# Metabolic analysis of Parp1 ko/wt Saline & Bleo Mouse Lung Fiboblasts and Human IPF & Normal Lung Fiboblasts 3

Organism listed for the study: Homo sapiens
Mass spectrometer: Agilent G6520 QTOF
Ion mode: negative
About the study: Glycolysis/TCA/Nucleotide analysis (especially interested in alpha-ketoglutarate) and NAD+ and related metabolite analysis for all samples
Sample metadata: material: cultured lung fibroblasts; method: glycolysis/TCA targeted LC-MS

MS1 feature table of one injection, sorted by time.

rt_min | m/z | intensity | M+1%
0.13 | 138.021 | 4.6e2 | -
0.15 | 293.174 | 6.3e2 | -
0.15 | 305.244 | 4.6e2 | -
0.22 | 174.988 | 8.8e2 | -
0.22 | 92.928 | 6.7e2 | -
0.23 | 999.004 | 7.8e2 | -
0.23 | 211.065 | 6.4e2 | -
0.23 | 858.980 | 4.9e2 | -
0.23 | 867.008 | 4.7e2 | -
0.23 | 142.022 | 4.7e2 | -
0.25 | 299.003 | 7.7e2 | -
0.28 | 339.027 | 4.6e2 | -
0.30 | 271.156 | 4.9e2 | -
0.32 | 311.165 | 6.5e2 | -
0.33 | 235.179 | 1.1e3 | -
0.33 | 234.004 | 4.7e2 | -
0.35 | 840.000 | 4.8e2 | -
0.35 | 257.923 | 4.6e2 | -
0.35 | 174.952 | 4.6e2 | -
0.36 | 151.055 | 5.8e2 | -
0.38 | 177.036 | 6.6e2 | -
0.40 | 311.170 | 6.2e2 | -
0.41 | 199.169 | 7.9e2 | -
0.41 | 279.232 | 6.4e2 | -
0.41 | 271.082 | 5.1e2 | -
0.43 | 960.973 | 4.6e2 | -
0.45 | 194.904 | 8.9e2 | -
0.46 | 417.075 | 9.3e2 | -
0.46 | 136.891 | 6.8e2 | -
0.46 | 345.082 | 4.6e2 | -
0.50 | 286.912 | 8.3e2 | -
0.50 | 757.978 | 6.5e2 | -
0.50 | 380.988 | 5.6e2 | -
0.50 | 1080.013 | 5.2e2 | -
0.51 | 274.048 | 8.3e2 | -
0.51 | 250.035 | 4.9e2 | -
0.53 | 897.026 | 7.6e2 | -
0.53 | 341.003 | 5.3e2 | -
0.53 | 469.943 | 5.2e2 | -
0.53 | 388.815 | 4.8e2 | -
0.55 | 269.243 | 1.0e3 | -
0.55 | 150.931 | 7.6e2 | -
0.55 | 1006.982 | 5.8e2 | -
0.55 | 280.977 | 4.6e2 | -
0.56 | 171.101 | 5.7e2 | -
0.58 | 265.144 | 5.0e2 | -
0.60 | 209.070 | 6.1e2 | -
0.60 | 994.026 | 5.9e2 | -
0.61 | 177.041 | 7.3e2 | -
0.61 | 293.179 | 4.9e2 | -
0.63 | 449.097 | 5.8e2 | -
0.65 | 152.932 | 6.7e2 | -
0.65 | 311.172 | 5.5e2 | -
0.65 | 174.954 | 4.9e2 | -
0.65 | 190.016 | 4.5e2 | -
0.66 | 828.993 | 5.3e2 | -
0.68 | 709.942 | 7.7e2 | -
0.68 | 183.005 | 7.6e2 | -
0.68 | 259.921 | 6.0e2 | -
0.68 | 336.897 | 5.8e2 | -
0.68 | 388.820 | 5.0e2 | -
0.70 | 345.088 | 8.5e2 | -
0.70 | 150.935 | 6.2e2 | -
0.70 | 199.172 | 5.5e2 | -
0.71 | 303.232 | 6.5e2 | -
0.73 | 325.015 | 6.8e2 | -
0.73 | 242.178 | 5.6e2 | -
0.75 | 387.015 | 5.5e2 | -
0.75 | 242.174 | 5.3e2 | -
0.75 | 173.957 | 5.3e2 | -
0.75 | 345.012 | 4.7e2 | -
0.75 | 265.145 | 4.5e2 | -
0.76 | 271.087 | 6.6e2 | -
0.78 | 250.040 | 5.3e2 | -
0.78 | 316.057 | 5.1e2 | -
0.78 | 960.972 | 4.7e2 | -
0.80 | 1007.993 | 9.5e2 | -
0.80 | 194.907 | 7.4e2 | -
0.80 | 225.079 | 6.0e2 | -
0.80 | 195.030 | 5.5e2 | -
0.81 | 311.165 | 6.9e2 | -
0.81 | 305.246 | 4.9e2 | -
0.83 | 1046.010 | 5.9e2 | -
0.85 | 271.153 | 5.8e2 | -
0.85 | 280.975 | 5.7e2 | -
0.86 | 365.025 | 5.4e2 | -
0.88 | 257.922 | 6.2e2 | -
0.88 | 234.003 | 5.4e2 | -
0.90 | 593.976 | 5.7e2 | -
0.91 | 1008.002 | 1.0e3 | -
0.91 | 152.934 | 8.8e2 | -
0.91 | 312.904 | 7.7e2 | -
0.91 | 151.053 | 6.9e2 | -
0.91 | 332.914 | 6.4e2 | -
0.91 | 340.995 | 6.0e2 | -
0.91 | 436.084 | 4.6e2 | -
0.93 | 177.042 | 7.7e2 | -
0.93 | 199.169 | 6.8e2 | -
0.93 | 249.973 | 4.7e2 | -
0.94 | 388.820 | 5.4e2 | -
